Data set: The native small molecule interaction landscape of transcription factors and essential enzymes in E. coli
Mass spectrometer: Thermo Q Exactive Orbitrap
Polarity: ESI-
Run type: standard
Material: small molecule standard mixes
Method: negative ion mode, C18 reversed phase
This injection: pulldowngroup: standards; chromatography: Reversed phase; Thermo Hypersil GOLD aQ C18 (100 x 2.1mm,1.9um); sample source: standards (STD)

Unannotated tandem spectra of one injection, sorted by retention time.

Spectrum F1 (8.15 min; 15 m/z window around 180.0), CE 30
61.99 2
90.97 2
118.96 63
146.96 100
147.96 3
150.95 3
168.96 3
174.95 6

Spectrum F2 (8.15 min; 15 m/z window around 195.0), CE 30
57.03 8
59.01 6
61.99 24
73.03 4
76.97 4
87.01 7
102.99 4
108.02 4
108.99 9
113.06 4
118.96 6
123.01 8
125.10 6
132.98 21
133.98 4
135.01 5
150.99 24
151.99 5
152.97 9
152.99 6
154.95 19
155.11 11
160.98 18
162.99 5
163.02 4
166.98 7
168.96 100
169.96 8
170.96 5
177.90 7
178.93 4
181.00 16
182.98 22
186.97 8
188.97 5
191.11 5

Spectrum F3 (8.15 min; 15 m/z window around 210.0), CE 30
57.03 7
59.01 6
87.01 5
93.03 5
97.06 4
102.99 13
117.00 8
118.96 6
120.95 8
130.98 12
132.98 7
134.96 5
138.95 5
144.01 39
148.95 5
152.97 8
160.98 7
162.95 6
168.96 70
169.96 7
170.96 5
171.02 5
174.99 5
180.96 41
181.97 12
182.98 100
183.98 11
184.97 8
188.97 11
196.99 10
197.99 48
200.99 8
202.99 5
204.03 30
207.01 11
207.14 5

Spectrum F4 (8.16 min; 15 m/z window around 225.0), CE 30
57.03 4
68.99 7
87.01 5
102.99 17
104.98 6
112.98 7
118.96 12
130.98 43
131.98 7
132.98 22
134.96 9
136.97 7
146.96 11
148.97 17
150.99 8
152.97 23
158.98 25
159.98 4
160.98 8
162.95 6
166.98 42
167.99 7
168.98 6
176.97 8
180.96 71
181.97 14
182.96 14
188.97 8
194.98 100
195.98 18
196.94 6
196.98 14
196.99 74
197.99 8
198.99 5
222.98 9

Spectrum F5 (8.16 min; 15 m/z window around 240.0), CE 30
74.99 8
87.01 14
89.01 11
102.99 41
104.98 8
110.92 13
112.92 9
117.00 15
118.96 11
120.95 8
130.98 43
132.98 52
138.92 8
146.96 50
150.99 71
151.99 12
152.99 12
158.98 10
160.98 9
162.99 20
174.95 32
174.99 11
181.00 67
182.00 13
183.00 12
188.97 22
190.97 9
196.94 28
202.99 15
209.00 100
210.00 21
210.96 14
210.99 18
216.97 22
218.97 11
236.99 8

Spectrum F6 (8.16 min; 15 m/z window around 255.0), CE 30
74.99 6
86.99 4
89.01 12
92.96 9
94.96 7
102.99 61
103.99 7
104.99 8
114.99 4
117.00 55
118.00 7
119.00 8
120.95 20
122.95 10
130.98 100
131.98 16
132.98 17
145.00 12
148.95 13
158.98 22
160.98 8
174.99 12
188.97 18
189.97 5
190.97 7
202.99 15
203.99 4
204.99 5
214.99 17
215.99 5
216.97 5
216.99 5
230.98 18
231.98 7
232.98 10
255.23 47

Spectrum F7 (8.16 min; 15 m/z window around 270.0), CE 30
61.99 10
86.99 5
96.96 4
102.99 28
103.99 4
104.98 4
114.99 8
117.00 8
118.97 4
120.95 8
122.95 4
130.98 100
131.98 13
132.98 20
134.04 2
146.96 18
147.97 4
148.95 5
150.95 4
158.98 59
159.98 8
160.97 14
174.95 10
216.97 2
246.96 4
265.15 3

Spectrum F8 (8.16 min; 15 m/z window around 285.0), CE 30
61.99 11
68.99 3
80.98 3
86.99 2
102.99 13
104.98 3
114.99 4
118.96 17
120.95 3
130.98 56
131.98 7
132.98 21
136.93 3
146.96 100
147.97 3
148.95 3
158.98 28
159.98 2
160.98 11
164.93 2
166.99 2
174.95 81
175.97 5
204.95 2
220.93 3
224.98 4
232.95 2
248.92 4
252.98 7
280.97 4
281.25 3
283.26 42
284.27 9

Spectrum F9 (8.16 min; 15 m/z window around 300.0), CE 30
61.99 4
118.96 14
130.98 3
146.96 100
147.96 3
174.95 71
175.96 2
183.01 4
191.95 3
220.93 5
238.94 3
266.93 2
297.15 7

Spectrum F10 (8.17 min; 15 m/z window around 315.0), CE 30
57.03 6
61.99 7
79.96 3
87.01 7
96.96 6
97.06 4
99.04 7
118.96 5
130.98 4
132.98 5
146.96 22
150.95 9
150.99 5
174.95 13
178.95 6
180.96 4
181.00 5
183.01 59
184.02 7
197.03 4
199.17 5
204.93 4
209.00 4
220.93 5
222.93 3
222.94 4
234.94 10
236.91 3
252.95 4
264.90 3
280.95 4
310.96 5
311.17 100
311.29 5
312.17 23
313.17 5

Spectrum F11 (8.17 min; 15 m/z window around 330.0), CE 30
57.03 4
68.99 36
79.96 4
87.01 6
93.04 4
97.06 4
119.05 3
130.98 3
143.07 4
144.17 3
146.06 4
146.96 4
160.98 4
166.99 18
180.97 4
183.01 66
184.02 8
194.98 3
197.03 5
204.95 5
220.93 3
222.96 4
236.91 4
238.96 3
250.96 5
252.97 5
280.97 4
294.95 7
308.96 11
311.28 10
325.18 100
326.19 29
327.18 7
327.31 56
328.31 16
329.28 4

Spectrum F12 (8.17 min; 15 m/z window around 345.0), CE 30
57.03 12
87.01 18
102.99 17
113.02 9
117.00 11
130.98 30
132.98 13
146.06 10
146.96 23
158.98 11
160.98 9
174.95 14
180.97 12
183.01 80
184.02 11
194.98 12
220.93 18
234.94 8
236.98 8
238.94 10
248.92 11
266.93 21
274.96 9
282.93 7
296.94 14
310.92 15
311.28 8
322.98 7
324.94 16
339.20 100
339.29 7
339.33 29
340.20 19
340.33 7
341.20 9
343.30 24

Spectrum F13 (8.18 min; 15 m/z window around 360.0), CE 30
57.03 12
59.01 12
87.01 19
97.06 15
102.99 27
118.96 12
130.98 49
132.98 34
146.96 100
150.99 20
158.98 30
160.98 11
174.96 76
180.97 16
181.00 41
194.98 14
204.93 14
209.00 48
220.93 39
222.93 14
222.94 16
234.94 45
238.94 17
248.92 13
252.95 18
266.93 21
268.93 12
280.95 19
282.93 17
288.94 21
296.94 23
310.92 27
310.96 32
324.94 14
338.95 38
353.34 18

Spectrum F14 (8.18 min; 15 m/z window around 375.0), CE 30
57.03 19
59.01 10
87.01 14
97.06 14
102.99 38
104.98 10
117.00 14
118.96 19
130.98 63
132.98 20
146.96 96
158.98 18
160.98 10
174.96 100
188.97 13
190.97 9
204.95 9
210.07 16
216.97 25
218.97 12
220.93 11
232.95 14
234.94 13
244.96 10
255.23 10
260.94 9
264.90 13
266.93 18
278.92 14
296.95 12
304.91 17
310.92 13
313.22 16
324.94 9
341.22 17
369.21 13

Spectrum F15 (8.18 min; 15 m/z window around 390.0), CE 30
57.03 15
87.01 15
102.99 39
104.98 9
117.00 19
118.97 9
130.98 100
131.98 14
132.98 28
136.93 9
146.96 57
148.95 10
158.98 52
159.98 8
160.98 20
164.93 17
174.95 37
204.95 10
206.95 8
218.97 10
232.95 23
232.98 9
234.94 14
236.91 10
246.96 14
258.98 10
260.94 14
262.94 13
264.90 12
272.96 13
274.96 12
283.26 10
290.94 10
338.95 10
341.25 16
369.25 17

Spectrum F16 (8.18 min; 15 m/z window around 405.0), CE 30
57.03 4
59.01 5
87.01 7
97.06 4
102.99 18
104.99 4
117.00 9
118.97 11
120.95 3
130.98 69
131.98 10
132.98 21
136.93 5
146.96 90
158.98 43
159.98 6
160.98 17
164.93 5
174.95 100
175.96 3
201.25 3
204.95 3
230.97 5
232.95 6
234.95 3
246.96 7
248.92 9
260.94 3
274.96 17
275.96 4
276.92 6
278.92 3
288.94 24
289.94 3
290.94 6
404.91 5

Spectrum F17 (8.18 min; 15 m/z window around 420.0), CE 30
57.03 5
83.05 4
87.01 5
97.06 2
102.99 3
118.97 9
130.98 23
131.98 3
132.98 8
146.96 95
147.96 2
158.98 12
160.98 8
174.95 100
175.96 3
180.97 2
220.93 3
248.92 5
276.92 12
288.94 6
289.94 2
304.91 12
306.91 4
371.24 2
387.28 7
388.28 2
418.89 3
419.30 7

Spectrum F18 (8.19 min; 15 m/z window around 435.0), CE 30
57.03 8
59.01 4
61.99 3
81.03 3
83.05 6
87.01 6
97.06 4
102.99 3
113.06 3
118.96 11
130.98 10
132.98 4
146.96 96
158.98 3
164.93 3
174.95 100
181.00 3
202.99 3
209.00 3
220.93 6
234.94 5
236.98 3
238.94 3
264.90 6
266.94 8
304.91 19
312.91 3
322.89 5
324.94 3
325.18 4
338.89 3
338.96 3
350.89 6
356.90 3
366.88 4
434.93 4

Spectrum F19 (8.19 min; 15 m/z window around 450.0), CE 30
57.03 39
59.01 16
87.01 39
97.06 28
99.04 15
102.99 20
113.06 14
117.00 14
118.96 12
130.98 100
131.98 12
132.98 19
146.96 95
158.98 31
160.98 22
174.95 83
181.00 14
204.93 15
209.00 15
232.95 14
234.94 44
236.91 21
238.92 12
258.98 24
262.94 14
264.90 21
274.96 27
290.94 12
296.94 13
310.96 23
325.18 14
338.95 33
339.20 18
354.86 13
374.92 16
380.89 14

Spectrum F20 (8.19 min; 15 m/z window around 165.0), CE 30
68.99 100
86.99 11
88.99 2
102.99 83
103.99 12
104.98 17
114.99 3
118.96 8
130.98 98
131.98 16
132.98 26
136.93 2
146.96 4
158.98 3

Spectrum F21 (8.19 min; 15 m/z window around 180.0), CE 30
61.99 2
118.96 56
146.96 100
147.96 2
150.95 3
168.96 3
174.95 6

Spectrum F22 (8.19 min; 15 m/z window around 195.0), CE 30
57.03 11
59.01 5
61.99 23
73.03 5
76.97 5
85.03 4
87.01 5
102.99 8
108.99 10
118.97 4
123.01 8
125.10 7
132.98 20
133.98 6
135.04 7
135.08 5
150.99 27
151.99 5
152.97 12
152.99 7
154.95 26
155.11 12
160.98 20
162.99 7
163.02 6
166.98 10
168.96 100
169.03 6
169.96 10
177.90 4
181.00 16
182.98 23
186.97 9
188.97 5
191.11 7
195.14 4

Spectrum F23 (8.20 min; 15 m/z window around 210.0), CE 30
57.03 7
59.01 6
87.01 6
93.03 6
102.99 14
117.00 7
118.96 6
120.95 9
130.98 16
132.98 5
143.05 6
144.01 37
148.95 6
152.97 7
160.98 6
162.95 6
168.96 69
169.96 6
170.96 8
171.02 5
171.10 5
172.00 5
174.99 7
180.96 48
181.97 10
182.98 100
183.98 12
184.97 9
188.97 12
196.99 10
197.99 45
200.99 9
204.03 26
205.03 4
207.01 17
207.14 8

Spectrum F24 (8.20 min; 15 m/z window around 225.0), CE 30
57.03 5
68.99 6
87.01 4
102.99 19
104.98 7
112.98 8
118.96 11
130.98 44
131.98 7
132.98 22
134.96 7
136.97 7
146.96 12
148.97 17
150.99 8
152.97 23
153.97 3
158.98 22
160.98 9
162.95 8
166.98 48
167.99 8
168.98 8
176.97 10
180.96 75
181.97 15
182.96 13
188.97 7
194.98 100
195.98 22
196.94 8
196.98 15
196.99 79
197.99 12
198.99 5
222.98 8

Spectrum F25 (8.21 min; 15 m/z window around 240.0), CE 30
87.01 13
89.01 8
102.99 35
110.92 8
112.92 8
117.00 12
118.96 12
120.95 9
130.98 37
132.98 44
133.98 7
146.96 46
147.00 6
150.99 64
151.99 12
152.99 12
160.98 9
162.99 12
174.95 28
174.99 11
181.00 61
182.00 12
183.00 11
188.97 19
189.97 8
190.97 9
196.94 22
202.99 13
209.00 100
210.00 21
210.96 15
210.99 19
216.97 26
217.97 8
218.97 10
236.99 9

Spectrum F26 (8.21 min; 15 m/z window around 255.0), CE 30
74.99 9
86.99 5
89.01 11
92.96 8
94.96 5
102.99 63
103.99 6
104.98 8
106.97 6
114.99 5
117.00 56
118.00 7
119.00 5
120.95 20
122.95 9
130.98 100
131.98 14
132.98 15
145.00 10
146.96 5
148.95 12
158.98 18
160.98 9
174.99 13
188.97 16
190.97 6
202.99 16
203.99 5
204.99 5
214.99 17
215.99 6
216.99 5
230.98 20
231.99 7
232.98 6
255.23 42

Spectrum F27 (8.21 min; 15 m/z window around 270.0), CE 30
61.99 11
86.99 4
89.01 2
96.96 4
102.99 31
103.99 4
104.98 6
114.99 8
117.00 10
118.97 4
119.00 2
120.95 5
122.95 5
130.98 100
131.98 15
132.98 21
134.04 2
146.96 17
147.97 5
148.95 6
150.95 4
158.98 60
159.98 8
160.98 13
174.96 10
220.93 3
230.97 3
246.96 3
265.15 3

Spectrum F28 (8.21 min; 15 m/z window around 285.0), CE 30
61.99 8
68.99 4
80.98 3
86.99 2
102.99 13
104.98 4
114.99 5
118.96 16
120.95 3
122.95 3
130.98 58
131.98 6
132.98 17
136.93 3
146.96 100
158.98 23
159.98 3
160.98 9
164.93 3
166.99 2
174.95 71
175.97 3
220.93 3
224.98 4
248.92 2
252.98 9
260.94 2
276.92 3
280.97 3
281.25 3
283.26 34
284.27 7

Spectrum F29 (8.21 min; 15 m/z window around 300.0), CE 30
61.99 4
118.96 16
130.98 3
132.98 2
146.96 100
160.98 2
174.96 69
183.01 5
220.93 5
238.94 2
266.93 2
297.15 7
298.16 2

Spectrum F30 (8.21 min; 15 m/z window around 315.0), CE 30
57.03 6
59.01 3
61.99 8
73.03 3
79.96 4
87.01 7
96.96 5
97.06 3
99.04 6
118.96 5
132.98 6
146.96 23
150.95 5
150.99 4
160.98 3
174.95 14
178.95 4
180.96 4
181.00 5
183.01 62
184.02 9
197.03 4
199.17 3
204.93 3
209.00 4
220.93 6
221.93 3
222.94 4
234.94 9
236.91 3
238.94 3
310.96 4
311.17 100
311.30 7
312.17 23
313.17 6

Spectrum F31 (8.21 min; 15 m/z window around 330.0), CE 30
57.03 5
68.99 32
87.01 9
93.04 3
95.05 3
97.06 5
102.99 5
117.00 5
119.05 4
130.98 6
131.04 6
146.96 5
160.97 4
166.99 18
174.95 3
180.96 5
183.01 62
184.02 8
194.98 9
211.24 3
220.93 4
222.96 5
252.97 4
264.90 3
280.97 5
294.95 8
308.96 7
311.28 7
325.18 100
325.31 6
326.19 24
327.18 8
327.31 59
328.31 9
329.16 3
329.29 3

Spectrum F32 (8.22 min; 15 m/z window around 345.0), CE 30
57.03 10
87.01 18
102.99 21
113.02 7
117.00 12
130.98 28
132.98 15
146.06 10
146.96 24
158.98 10
174.95 13
180.96 14
183.01 81
184.02 11
194.98 13
202.99 7
220.93 18
236.98 7
238.94 11
248.92 9
266.93 19
274.96 8
282.93 7
296.94 12
310.92 16
310.96 7
322.98 8
324.94 19
339.20 100
339.29 9
339.33 22
340.20 26
340.33 8
341.20 10
343.30 28
344.31 7

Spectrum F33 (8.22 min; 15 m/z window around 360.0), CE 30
57.03 21
87.01 15
97.06 15
102.99 15
118.96 13
130.98 56
132.98 35
146.96 100
150.99 17
158.98 35
160.98 16
162.99 11
174.95 74
180.97 19
181.00 27
194.98 16
204.93 14
209.00 45
216.97 11
220.93 30
222.94 11
234.94 37
238.94 28
252.95 21
266.93 32
276.92 13
280.95 15
282.93 12
288.94 17
296.94 18
310.92 22
310.96 27
324.94 17
338.95 36
352.94 12
353.34 16

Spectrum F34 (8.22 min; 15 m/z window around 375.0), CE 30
57.03 13
87.01 14
97.06 13
102.99 34
104.98 13
117.00 14
118.96 10
130.98 48
132.98 20
146.96 100
158.98 13
160.98 9
174.96 89
188.97 17
190.97 12
204.95 9
210.07 15
216.97 29
218.97 12
220.93 17
232.95 17
234.94 11
236.91 10
244.96 10
255.23 10
264.90 14
266.93 17
278.92 9
296.94 11
304.91 11
310.92 11
311.21 9
313.22 13
324.94 10
341.22 16
369.21 9

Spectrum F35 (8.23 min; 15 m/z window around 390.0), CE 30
57.03 9
83.05 10
87.01 20
89.01 10
97.06 11
102.99 40
104.98 9
117.00 19
118.96 12
130.98 100
131.98 17
132.98 27
136.93 10
146.96 57
158.98 56
159.98 10
160.98 21
174.96 41
188.97 8
190.97 9
204.95 11
218.97 11
220.93 8
232.95 28
232.98 11
234.94 15
236.91 9
246.96 13
258.98 12
260.94 13
262.94 11
274.96 17
283.26 11
318.93 10
341.26 19
369.25 16

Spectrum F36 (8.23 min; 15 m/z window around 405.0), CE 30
57.03 7
73.03 3
87.01 4
97.06 5
102.99 21
104.98 4
113.06 3
117.00 11
118.97 9
130.98 76
131.98 10
132.98 19
136.93 3
146.96 92
148.96 4
158.98 36
159.98 4
160.97 17
174.95 100
175.96 4
178.95 3
220.93 6
230.97 3
232.95 5
234.95 3
246.96 7
248.92 8
260.94 4
269.52 3
270.61 3
274.96 17
276.92 7
278.92 4
288.94 15
290.94 3
404.91 3

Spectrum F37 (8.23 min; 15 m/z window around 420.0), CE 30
57.03 3
59.01 3
81.03 2
83.05 3
87.01 5
97.06 2
99.04 3
102.99 6
109.00 2
114.99 2
118.96 11
130.98 18
131.98 3
132.98 9
146.96 100
147.96 2
150.95 2
158.98 13
160.98 11
164.93 3
174.95 95
175.96 5
178.95 2
220.93 4
234.94 2
248.92 6
276.92 9
280.97 2
288.94 5
304.91 12
306.92 4
311.17 3
334.91 3
371.24 2
387.28 8
419.30 7

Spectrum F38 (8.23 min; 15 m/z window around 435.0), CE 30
57.03 8
59.01 4
81.03 4
83.05 6
87.01 5
95.05 3
97.06 5
118.97 6
130.98 11
146.96 100
158.98 5
174.96 95
220.93 7
234.94 7
236.98 3
238.94 3
248.92 3
264.90 6
266.93 6
294.90 4
296.94 3
304.91 16
310.92 3
311.17 3
322.89 5
322.98 3
324.94 3
325.18 3
334.91 3
338.89 3
338.95 3
350.89 5
356.90 4
366.88 4
394.88 3
434.87 4

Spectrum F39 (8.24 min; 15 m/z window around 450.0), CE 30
57.03 32
59.01 22
73.03 11
87.01 30
97.06 28
102.99 35
113.06 19
117.00 23
118.97 16
130.98 100
132.98 15
137.82 11
145.00 14
146.96 100
158.98 39
160.97 13
174.95 81
181.00 17
209.00 15
234.94 43
236.91 20
246.96 13
252.95 25
258.98 15
264.90 35
274.96 35
276.96 13
278.92 17
280.90 13
310.96 14
338.96 26
354.86 12
382.86 17
410.85 14
423.33 12
424.87 12

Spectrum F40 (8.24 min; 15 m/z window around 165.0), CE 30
68.99 100
86.99 10
102.99 82
103.99 11
104.98 16
114.99 3
118.96 8
130.98 95
131.98 15
132.98 30
146.96 4
158.98 3
